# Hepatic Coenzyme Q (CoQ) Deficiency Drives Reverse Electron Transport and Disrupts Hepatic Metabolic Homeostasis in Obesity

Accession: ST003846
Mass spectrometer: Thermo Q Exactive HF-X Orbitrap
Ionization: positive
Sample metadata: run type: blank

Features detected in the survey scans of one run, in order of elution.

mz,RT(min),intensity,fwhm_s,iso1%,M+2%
115.089,7.67,9.5e3,13,-,-
522.833,7.70,1.0e4,13,-,-
111.922,7.70,8.4e3,32,-,-
171.993,7.72,1.1e4,24,-,-
275.945,7.72,1.1e4,21,-,-
130.958,7.72,8.6e3,11,-,-
415.254,7.72,6.7e3,13,-,-
279.155,7.75,4.3e4,10,-,-
243.183,7.75,1.2e4,45,-,-
92.038,7.75,9.0e3,28,-,-
185.081,7.75,8.9e3,24,-,-
450.949,7.75,6.2e3,5,-,-
172.146,7.77,1.0e4,33,-,-
198.186,7.77,8.8e3,10,-,-
136.950,7.79,1.3e4,154,-,-
315.087,7.79,1.2e4,38,-,-
187.004,7.79,1.1e4,16,-,-
90.056,7.79,9.5e3,12,-,-
101.108,7.79,9.4e3,31,-,-
228.196,7.79,8.5e3,21,-,-
173.120,7.79,7.8e3,10,-,-
424.865,7.81,1.8e4,81,-,-
464.883,7.81,1.6e4,102,-,-
328.988,7.81,1.0e4,12,-,-
200.201,7.81,9.5e3,17,-,-
394.887,7.81,8.9e3,34,-,-
280.926,7.81,8.1e3,25,-,-
546.794,7.83,1.2e4,27,-,-
105.996,7.83,8.7e3,11,-,-
258.180,7.83,7.8e3,8,-,-
250.942,7.86,2.5e4,77,-,-
380.875,7.86,2.4e4,120,-,-
140.107,7.86,1.7e4,459,-,-
184.920,7.86,1.5e4,103,-,-
281.090,7.86,1.3e4,145,-,-
236.212,7.86,1.2e4,6,-,-
182.026,7.86,1.0e4,24,-,-
396.866,7.86,9.9e3,25,-,-
251.047,7.86,9.6e3,17,-,-
148.112,7.88,1.1e4,28,-,-
131.163,7.88,1.0e4,18,-,-
570.848,7.88,9.5e3,40,-,-
314.142,7.88,7.7e3,19,-,-
304.936,7.91,8.2e3,14,-,-
252.940,7.93,2.0e4,85,-,-
359.372,7.93,1.5e4,61,-,-
155.154,7.93,8.6e3,8,-,-
164.007,7.96,3.6e4,87,-,-
372.231,7.96,9.5e3,13,-,-
257.073,7.98,1.0e4,20,-,-
284.925,7.98,9.3e3,17,-,-
202.995,7.98,8.3e3,12,-,-
338.163,7.98,7.8e3,10,-,-
203.035,8.00,1.3e4,50,-,-
288.290,8.00,1.2e4,94,-,-
269.209,8.00,1.1e4,9,-,-
138.993,8.00,1.0e4,24,-,-
177.981,8.00,9.9e3,37,-,-
174.113,8.00,9.2e3,12,-,-
290.884,8.03,1.8e4,116,-,-
113.071,8.03,9.8e3,21,-,-
199.170,8.03,8.1e3,12,-,-
95.061,8.05,1.1e4,19,-,-
284.868,8.05,9.5e3,22,-,-
186.058,8.05,7.2e3,13,-,-
218.896,8.10,1.3e4,101,-,-
183.033,8.10,1.0e4,24,-,-
325.144,8.10,8.9e3,14,-,-
524.813,8.12,9.7e3,10,-,-
474.805,8.15,1.3e4,65,-,-
70.066,8.15,1.3e4,34,-,-
233.202,8.15,1.2e4,37,-,-
390.260,8.15,1.0e4,27,-,-
223.116,8.15,1.0e4,14,-,-
108.081,8.15,8.2e3,10,-,-
155.082,8.17,8.8e3,11,-,-
330.137,8.20,4.2e4,598,-,-
195.172,8.20,1.8e4,22,-,-
239.216,8.20,1.7e4,303,-,-
232.170,8.20,1.6e4,133,-,-
114.114,8.20,1.0e4,17,-,-
217.163,8.20,9.2e3,52,-,-
192.158,8.20,8.0e3,11,-,-
520.333,8.22,2.2e4,51,-,-
207.150,8.22,1.5e4,339,-,-
394.887,8.22,1.4e4,19,-,-
224.128,8.22,1.3e4,29,-,-
477.311,8.22,1.2e4,12,-,-
263.977,8.22,7.8e3,13,-,-
324.148,8.24,1.5e4,124,-,-
153.139,8.24,1.3e4,40,-,-
259.061,8.24,1.0e4,31,-,-
371.197,8.24,1.0e4,33,-,-
297.202,8.26,2.1e4,42,-,-
179.126,8.26,2.0e4,135,-,-
239.082,8.26,1.5e4,21,-,-
105.996,8.26,1.0e4,11,-,-
173.037,8.26,8.3e3,8,-,-
195.073,8.29,2.1e4,36,-,-
139.972,8.29,1.8e4,14,-,-
178.142,8.29,1.8e4,48,-,-
223.097,8.29,1.5e4,37,-,-
126.022,8.29,1.2e4,10,-,-
170.118,8.29,1.2e4,45,-,-
236.212,8.29,1.0e4,24,-,-
217.047,8.29,1.0e4,58,-,-
346.233,8.31,2.2e4,45,-,-
293.103,8.31,2.1e4,68,-,-
200.005,8.31,1.4e4,90,-,-
437.236,8.31,1.3e4,11,-,-
258.180,8.31,1.2e4,25,-,-
196.918,8.31,1.2e4,13,-,-
493.812,8.31,1.2e4,13,-,-
116.071,8.31,9.8e3,25,-,-
195.174,8.33,1.8e4,14,-,-
140.033,8.33,1.4e4,14,-,-
187.945,8.33,1.4e4,53,-,-
252.207,8.33,1.4e4,40,-,-
141.984,8.33,1.3e4,50,-,-
255.182,8.33,1.2e4,12,-,-
219.112,8.33,1.1e4,17,-,-
486.838,8.33,9.3e3,23,-,-
155.154,8.33,8.5e3,13,-,-
450.844,8.36,2.2e4,85,-,-
236.897,8.36,2.2e4,64,-,-
426.988,8.36,2.2e4,47,-,-
118.123,8.36,1.6e4,107,-,-
253.176,8.36,1.4e4,45,-,-
158.165,8.36,1.3e4,43,-,-
396.866,8.36,1.3e4,19,-,-
337.129,8.36,1.1e4,32,-,-
546.794,8.36,1.0e4,21,-,-
302.196,8.36,9.9e3,7,-,-
344.152,8.36,8.8e3,11,-,-
386.890,8.38,3.5e4,60,-,-
184.046,8.38,1.9e4,54,-,-
384.977,8.38,1.9e4,63,-,-
449.338,8.38,1.8e4,74,-,-
166.134,8.38,1.5e4,90,-,-
153.074,8.38,1.4e4,109,-,-
380.901,8.38,1.4e4,108,-,-
540.777,8.38,1.4e4,29,-,-
480.822,8.38,1.4e4,17,-,-
480.848,8.38,1.3e4,25,-,-
131.118,8.38,1.2e4,81,-,-
247.004,8.38,1.1e4,24,-,-
156.981,8.38,1.1e4,25,-,-
243.134,8.38,8.9e3,11,-,-
308.886,8.40,3.8e4,159,-,-
157.084,8.40,2.6e4,148,-,-
214.954,8.40,2.0e4,53,-,-
450.949,8.40,1.3e4,71,-,-
236.128,8.40,1.3e4,113,-,-
80.989,8.40,1.1e4,24,-,-
510.799,8.40,1.0e4,15,-,-
338.968,8.43,3.6e4,52,-,-
263.985,8.43,2.5e4,58,-,-
492.855,8.43,1.6e4,94,-,-
425.288,8.43,1.6e4,181,-,-
468.894,8.43,1.3e4,57,-,-
474.910,8.43,1.1e4,25,-,-
257.960,8.43,9.9e3,11,-,-
532.847,8.43,9.8e3,24,-,-
156.113,8.45,3.8e4,119,-,-
180.102,8.45,2.4e4,41,-,-
181.982,8.45,2.4e4,56,-,-
444.932,8.45,1.9e4,54,-,-
298.936,8.45,1.7e4,51,-,-
399.347,8.45,1.5e4,39,-,-
175.001,8.45,1.1e4,39,-,-
140.999,8.47,2.3e4,57,-,-
299.183,8.47,1.2e4,96,-,-
141.066,8.47,1.1e4,18,-,-
134.118,8.47,8.6e3,15,-,-
256.965,8.50,2.5e4,45,-,-
460.963,8.50,1.2e4,43,-,-
362.929,8.52,3.4e4,56,-,-
184.972,8.52,1.8e4,47,-,-
99.979,8.52,1.7e4,74,-,-
210.957,8.52,1.2e4,20,-,-
111.056,8.52,1.1e4,27,-,-
184.145,8.52,1.0e4,8,-,-
155.082,8.52,1.0e4,20,-,-
114.113,8.52,1.0e4,16,-,-
105.996,8.52,9.4e3,10,-,-
144.063,8.54,3.7e4,71,-,-
231.084,8.54,2.7e4,61,-,-
402.922,8.54,2.4e4,54,-,-
181.974,8.54,2.3e4,47,-,-
219.037,8.54,1.4e4,42,-,-
206.165,8.54,1.3e4,88,-,-
84.912,8.54,9.0e3,15,-,-
292.960,8.54,8.5e3,11,-,-
274.975,8.56,1.4e4,44,-,-
428.862,8.56,1.2e4,12,-,-
302.196,8.56,1.0e4,24,-,-
126.128,8.56,1.0e4,11,-,-
210.160,8.56,8.7e3,13,-,-
298.111,8.56,7.8e3,14,-,-
464.883,8.56,7.0e3,15,-,-
